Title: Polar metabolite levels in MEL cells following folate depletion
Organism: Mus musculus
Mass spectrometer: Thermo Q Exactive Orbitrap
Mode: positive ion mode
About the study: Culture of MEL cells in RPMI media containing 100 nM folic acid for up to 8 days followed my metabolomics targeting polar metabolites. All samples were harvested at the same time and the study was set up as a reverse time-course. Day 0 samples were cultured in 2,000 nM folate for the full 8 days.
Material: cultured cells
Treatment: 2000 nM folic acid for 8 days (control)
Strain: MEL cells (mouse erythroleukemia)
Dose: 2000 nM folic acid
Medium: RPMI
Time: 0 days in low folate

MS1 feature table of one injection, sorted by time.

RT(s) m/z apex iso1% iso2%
104 377.326 1.3e5 - -
105 335.010 3.6e5 - -
105 439.381 7.4e4 - -
105 423.387 6.7e4 - -
105 499.403 5.6e4 - -
105 399.214 5.6e4 - -
105 406.388 5.4e4 - -
106 675.542 6.1e5 - -
106 440.358 5.8e5 26 -
106 464.431 5.8e5 43 -
106 550.350 5.7e5 - -
106 736.576 5.7e5 - -
106 636.422 5.3e5 - -
106 636.459 4.9e5 - -
106 666.433 4.8e5 - -
106 374.062 4.7e5 - -
106 391.073 4.6e5 - -
106 622.406 4.5e5 - -
106 648.422 4.3e5 - -
106 406.352 3.9e5 12 -
106 577.518 3.6e5 - -
106 751.542 3.4e5 - -
106 861.617 3.3e5 - -
106 378.321 3.1e5 - -
106 728.556 3.0e5 - -
106 354.336 2.9e5 9 -
106 454.373 2.9e5 15 -
106 762.528 2.9e5 - -
106 450.415 2.8e5 - -
106 410.347 2.8e5 - -
106 382.316 2.7e5 - -
106 305.268 2.2e5 - -
106 527.434 1.9e5 - -
106 506.287 1.8e5 - -
106 352.321 1.6e5 - -
106 404.206 1.6e5 - -
106 384.310 1.6e5 - -
106 336.325 1.6e5 - -
106 466.410 1.5e5 - -
106 294.206 1.5e5 - -
106 425.366 8.5e4 - -
106 416.239 6.0e4 - -
106 320.315 6.0e4 - -
107 329.005 6.9e5 - -
107 313.143 6.9e5 - -
107 396.331 5.9e5 - -
107 812.670 5.4e5 - -
107 484.384 5.3e5 - -
107 372.065 4.7e5 - -
107 417.357 4.6e5 - -
107 435.387 4.3e5 - -
107 460.269 3.9e5 39 -
107 388.211 3.3e5 13 -
107 812.543 3.2e5 - -
107 392.254 2.9e5 - -
107 415.245 2.9e5 - -
107 731.572 2.5e5 - -
107 415.211 2.4e5 - -
107 437.312 2.3e5 - -
107 392.373 2.1e5 - -
107 464.312 2.0e5 - -
107 470.368 2.0e5 - -
107 275.258 1.6e5 - -
107 299.138 1.6e5 - -
107 294.263 1.6e5 - -
107 308.279 1.4e5 - -
107 382.294 1.4e5 - -
107 319.283 1.4e5 - -
107 365.345 1.4e5 - -
108 357.167 7.1e5 20 -
108 327.007 5.1e5 9 -
108 378.357 3.2e5 17 -
108 349.294 7.2e4 - -
108 527.317 6.4e4 - -
108 424.305 6.3e4 - -
108 376.060 6.2e4 - -
108 500.378 6.0e4 - -
108 523.322 5.6e4 - -
108 337.314 5.4e4 - -
108 460.304 5.3e4 - -
108 416.277 5.3e4 - -
108 426.306 5.2e4 - -
109 546.355 6.7e5 - -
109 391.229 5.7e5 - -
109 352.305 5.3e5 - -
109 332.206 3.9e5 - -
109 350.326 3.4e5 38 -
109 714.506 3.3e5 - -
109 530.287 3.0e5 24 -
109 426.342 2.9e5 - -
109 366.321 2.9e5 - -
109 451.354 2.5e5 - -
109 524.334 2.3e5 - -
109 338.289 2.2e5 - -
109 508.303 2.1e5 - -
109 371.182 2.0e5 - -
109 331.001 2.0e5 - -
109 335.279 2.0e5 - -
109 315.122 1.9e5 - -
109 322.294 1.8e5 - -
109 376.175 1.8e5 - -
109 505.410 1.8e5 - -
109 490.375 1.8e5 - -
109 409.280 1.8e5 - -
109 432.237 1.7e5 - -
109 364.196 1.5e5 - -
109 442.337 1.5e5 - -
109 529.414 1.4e5 - -
109 372.250 1.4e5 - -
109 398.289 1.3e5 - -
109 359.203 6.4e5 - -
109 360.180 5.9e5 14 -
109 357.355 1.4e5 - -
109 421.242 7.6e4 - -
109 538.423 7.0e4 - -
109 536.407 6.0e4 - -
109 423.275 5.5e4 - -
109 407.336 5.2e4 - -
110 84.619 6.5e5 - -
110 599.318 6.1e5 - -
110 568.339 5.6e5 - -
110 356.242 4.9e5 28 -
110 304.175 4.9e5 - -
110 814.686 4.4e5 - -
110 522.319 3.3e5 - -
110 526.313 3.2e5 - -
110 316.320 3.1e5 - -
110 854.569 2.8e5 - -
110 332.149 2.7e5 - -
110 384.295 2.6e5 - -
110 506.360 2.5e5 19 -
110 324.216 2.5e5 - -
110 311.185 2.4e5 - -
110 91.743 2.3e5 - -
110 330.263 2.3e5 - -
110 499.285 2.1e5 - -
110 314.146 2.0e5 - -
110 465.343 1.8e5 - -
110 439.301 1.6e5 - -
110 548.332 1.6e5 - -
110 548.392 1.5e5 - -
110 379.248 1.5e5 - -
110 330.008 1.4e5 - -
110 469.392 1.4e5 - -
110 432.251 1.3e5 - -
110 294.227 1.3e5 - -
110 372.274 5.8e4 - -
110 467.300 5.7e4 - -
110 380.279 5.6e4 - -
112 601.334 7.7e5 - -
112 509.379 7.4e5 - -
112 550.386 5.7e5 - -
112 356.352 5.6e5 - -
112 570.355 4.3e5 - -
112 256.180 4.0e5 - -
112 702.540 3.6e5 - -
112 290.141 3.4e5 - -
112 363.310 3.3e5 - -
112 494.360 3.1e5 - -
112 353.306 2.6e5 - -
112 776.640 2.4e5 - -
112 372.238 2.3e5 - -
112 288.253 2.1e5 - -
112 246.152 2.0e5 - -
112 499.348 1.6e5 - -
112 296.206 1.6e5 - -
112 467.332 1.6e5 - -
112 451.281 1.5e5 - -
112 480.272 1.5e5 - -
112 292.284 1.5e5 - -
112 310.222 1.4e5 - -
112 296.258 1.4e5 - -
112 414.285 1.4e5 - -
112 395.355 1.3e5 - -
112 269.174 1.3e5 - -
112 397.271 2.3e5 - -
112 314.232 1.8e5 - -
112 359.164 6.1e4 - -
112 350.217 5.2e4 - -
113 785.650 5.1e5 - -
113 237.196 3.5e5 - -
113 481.311 2.9e5 - -
113 636.458 2.0e5 - -
113 536.371 2.0e5 - -
113 600.322 2.0e5 - -
113 358.294 1.9e5 - -
113 344.242 1.8e5 - -
113 360.310 1.7e5 - -
113 278.232 1.4e5 - -
113 399.394 1.4e5 - -
113 528.272 1.3e5 - -
113 547.358 1.2e5 - -
113 263.148 1.2e5 - -
113 324.274 1.2e5 - -
113 334.331 1.2e5 - -
113 322.237 1.2e5 - -
113 279.180 1.1e5 - -
113 548.371 1.8e5 - -
113 269.211 5.4e4 - -
113 526.292 5.3e4 - -
115 330.336 6.9e5 21 -
115 510.355 6.1e5 30 -
115 508.340 5.5e5 28 -
115 191.164 5.3e5 - -
115 192.138 5.3e5 - -
115 581.307 4.9e5 - -
115 309.227 3.5e5 - -
115 183.078 3.0e5 - -
115 320.170 2.7e5 - -
115 280.211 2.7e5 - -
115 464.283 2.3e5 - -
115 348.201 2.3e5 - -
115 308.206 2.3e5 - -
115 72.081 2.2e5 - -
115 328.321 2.0e5 - -
115 332.279 2.0e5 - -
115 270.206 1.8e5 - -
115 280.175 1.8e5 - -
115 316.211 1.6e5 - -
115 400.305 1.5e5 - -
115 478.327 1.4e5 - -
115 376.233 1.2e5 - -
115 333.299 1.2e5 - -
115 331.247 1.2e5 - -
115 284.185 1.6e5 - -
115 516.305 1.2e5 - -
115 370.279 7.3e4 - -
115 357.236 7.3e4 - -
115 396.274 5.9e4 - -
116 498.282 7.9e5 - -
116 480.344 7.1e5 33 -
116 544.339 6.6e5 37 -
116 284.221 6.1e5 21 -
116 331.204 5.8e5 - -
116 264.180 5.8e5 - -
116 236.149 5.5e5 - -
116 438.297 4.8e5 - -
116 82.956 4.4e5 - -
116 608.387 4.4e5 - -
116 466.328 4.3e5 - -
116 329.279 4.1e5 27 -
116 752.519 3.7e5 - -
116 511.395 3.7e5 - -
116 260.131 3.4e5 - -
116 452.277 3.1e5 - -
116 358.367 3.0e5 - -
116 810.526 2.6e5 - -
116 652.410 2.4e5 - -
116 149.060 2.4e5 - -
116 376.305 2.4e5 - -
116 722.509 2.4e5 - -
116 468.344 2.2e5 - -
116 302.232 2.1e5 - -
116 354.284 1.7e5 - -
116 346.258 1.7e5 - -
116 398.275 1.6e5 - -
116 266.196 1.6e5 - -
116 502.291 1.5e5 - -
116 444.332 1.3e5 - -
116 356.264 1.2e5 - -
116 348.274 1.1e5 - -
116 358.222 1.1e5 - -
116 454.292 7.5e5 29 -
116 326.253 1.8e5 - -
116 288.217 1.6e5 - -
116 335.222 6.9e4 - -
117 113.060 5.7e5 - -
117 518.321 5.5e5 28 -
117 219.122 5.2e5 - -
117 300.216 4.7e5 - -
117 102.128 4.3e5 - -
117 752.555 2.9e5 - -
117 371.326 2.8e5 - -
117 114.111 2.5e5 - -
117 731.606 2.0e5 - -
117 262.147 1.8e5 - -
117 471.307 1.8e5 - -
117 434.339 1.7e5 - -
117 304.248 1.7e5 - -
117 542.324 1.7e5 - -
117 317.279 1.6e5 - -
117 425.302 1.6e5 - -
117 315.264 1.5e5 - -
117 258.242 1.4e5 - -
117 258.279 1.3e5 - -
117 307.247 1.2e5 - -
117 84.732 1.2e5 - -
117 452.313 1.1e5 - -
118 517.330 2.5e5 - -
118 483.327 2.0e5 - -
119 469.311 5.2e5 - -
119 428.275 2.9e5 - -
119 296.243 2.8e5 - -
119 276.138 2.7e5 - -
119 180.159 2.0e5 - -
119 786.523 1.9e5 - -
119 408.222 1.9e5 - -
119 295.211 1.8e5 - -
119 346.222 1.8e5 - -
119 91.743 1.8e5 - -
119 311.148 1.7e5 - -
119 332.183 1.4e5 - -
119 538.387 1.4e5 - -
119 316.151 1.3e5 - -
119 362.217 1.2e5 - -
119 314.305 1.1e5 - -
119 340.268 1.1e5 - -
119 306.191 6.9e4 - -
120 220.133 6.7e5 - -
120 496.377 2.4e5 - -
120 440.313 1.7e5 - -
120 504.341 1.6e5 - -
120 318.191 1.5e5 - -
120 255.159 1.5e5 - -
120 330.227 1.5e5 - -
120 312.237 1.4e5 - -
120 328.196 1.3e5 - -
120 265.191 1.2e5 - -
120 290.269 1.2e5 - -
120 360.238 1.1e5 - -
120 263.168 1.1e5 - -
120 256.190 1.1e5 - -
120 362.326 1.1e5 - -
120 352.233 1.1e5 - -
120 317.189 1.1e5 - -
120 329.316 1.0e5 - -
121 287.125 2.5e5 - -
121 454.329 1.2e5 - -
121 510.319 1.2e5 - -
122 216.196 7.9e5 - -
122 301.284 5.4e5 8 -
122 242.175 4.4e5 - -
122 261.253 3.6e5 - -
122 268.154 2.5e5 - -
122 324.165 2.2e5 - -
122 466.292 2.0e5 - -
122 281.195 1.9e5 - -
122 414.299 1.9e5 - -
122 284.170 1.9e5 - -
122 352.196 1.8e5 - -
122 365.301 1.7e5 - -
122 274.274 1.6e5 - -
122 451.325 1.6e5 - -
122 142.159 1.5e5 - -
122 302.296 1.1e5 - -
122 258.170 1.0e5 - -
122 538.350 6.0e4 - -
122 470.313 5.2e4 - -
123 237.169 3.7e5 - -
123 155.107 1.6e5 - -
123 268.175 1.5e5 - -
123 282.191 1.4e5 - -
123 528.338 1.2e5 - -
123 310.201 1.0e5 - -
123 303.308 9.7e4 - -
123 370.222 8.1e4 - -
123 287.233 2.8e5 - -
123 495.379 2.1e5 - -
125 298.274 7.4e5 19 -
125 282.279 6.9e5 22 -
125 181.170 5.4e5 - -
125 512.334 5.1e5 34 -
125 308.170 4.5e5 19 -
125 450.321 4.3e5 - -
125 820.617 2.9e5 - -
125 432.310 2.7e5 19 -
125 274.201 2.6e5 - -
125 217.191 2.0e5 - -
125 75.100 2.0e5 - -
125 350.210 2.0e5 - -
125 116.107 2.0e5 - -
125 285.180 1.9e5 - -
125 280.139 1.6e5 - -
125 254.160 1.6e5 - -
125 263.112 1.5e5 - -
125 309.126 1.4e5 - -
125 274.257 1.3e5 - -
125 416.285 1.2e5 - -
125 267.180 1.1e5 - -
125 270.191 1.1e5 - -
125 524.335 8.6e4 - -
125 440.277 2.8e5 - -
125 536.270 1.3e5 - -
126 258.116 1.9e5 - -
126 280.263 1.6e5 - -
126 390.285 1.4e5 - -
126 294.191 1.4e5 - -
126 305.153 1.2e5 - -
126 314.196 1.0e5 - -
126 371.227 1.0e5 - -
126 346.162 8.6e4 - -
126 483.409 7.7e4 - -
126 286.164 6.5e5 - -
126 389.257 3.2e5 - -
127 193.143 7.7e5 - -
127 273.253 7.0e5 - -
127 238.201 4.6e5 - -
127 190.090 3.0e5 - -
127 223.154 2.1e5 - -
127 279.170 1.9e5 - -
